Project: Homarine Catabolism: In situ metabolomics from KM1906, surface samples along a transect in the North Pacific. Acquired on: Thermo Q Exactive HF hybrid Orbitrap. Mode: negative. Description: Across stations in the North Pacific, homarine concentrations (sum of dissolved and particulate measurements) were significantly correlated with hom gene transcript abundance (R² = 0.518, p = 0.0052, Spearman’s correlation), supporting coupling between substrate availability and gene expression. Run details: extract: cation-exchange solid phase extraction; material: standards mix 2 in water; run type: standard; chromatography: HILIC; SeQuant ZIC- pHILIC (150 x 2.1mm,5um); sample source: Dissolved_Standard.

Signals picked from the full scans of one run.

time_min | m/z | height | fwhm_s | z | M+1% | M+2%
5.14 | 107.035 | 4.0e5 | 5 | - | - | -
5.16 | 61.017 | 7.7e5 | 12 | - | - | -
5.19 | 61.017 | 6.1e5 | 11 | - | - | -
5.20 | 73.028 | 4.3e6 | 38 | - | - | -
5.22 | 83.024 | 4.4e5 | 10 | - | - | -
5.23 | 106.040 | 1.3e6 | 4 | - | - | -
5.25 | 248.973 | 2.6e7 | 4 | 1 | 2 | -
5.25 | 61.987 | 7.2e6 | 18 | - | - | -
5.25 | 316.739 | 3.7e5 | 6 | - | - | -
5.37 | 116.927 | 6.2e5 | 27 | - | - | -
5.42 | 122.024 | 2.0e6 | 44 | - | - | -
5.42 | 187.999 | 4.7e5 | 34 | - | - | -
5.43 | 106.040 | 1.5e6 | 5 | 1 | 5 | -
5.43 | 370.975 | 4.2e5 | 11 | - | - | -
5.45 | 76.969 | 6.9e5 | 58 | - | - | -
5.57 | 168.013 | 6.5e5 | 35 | - | - | -
5.58 | 106.040 | 1.2e6 | 7 | - | - | -
5.58 | 124.051 | 4.2e5 | 12 | - | - | -
5.58 | 109.040 | 3.7e5 | 7 | - | - | -
5.60 | 83.024 | 5.8e5 | 12 | - | - | -
5.63 | 166.017 | 1.3e7 | 36 | - | - | -
5.65 | 61.001 | 3.7e5 | 41 | - | - | -
5.66 | 410.088 | 1.7e6 | 24 | 1 | 15 | -
5.66 | 61.017 | 7.3e5 | 5 | - | - | -
5.68 | 214.080 | 6.7e5 | 93 | - | - | -
5.68 | 124.051 | 4.8e5 | 20 | - | - | -
5.71 | 167.020 | 7.1e5 | 35 | - | - | -
5.75 | 80.964 | 1.3e6 | 32 | - | - | -
5.77 | 61.987 | 1.9e6 | 10 | - | - | -
5.78 | 211.912 | 4.9e5 | 18 | - | - | -
5.80 | 61.017 | 8.2e5 | 11 | - | - | -
5.81 | 116.927 | 8.3e5 | 26 | - | - | -
5.86 | 243.062 | 2.1e6 | 34 | 1 | 11 | -
5.87 | 61.017 | 4.2e5 | 20 | - | - | -
5.89 | 116.927 | 9.2e5 | 5 | - | - | -
5.89 | 265.044 | 4.0e5 | 26 | - | - | -
5.93 | 111.019 | 3.8e6 | 35 | - | - | -
5.98 | 306.058 | 9.4e5 | 37 | - | - | -
5.98 | 116.927 | 8.8e5 | 5 | - | - | -
6.10 | 61.987 | 1.9e6 | 16 | - | - | -
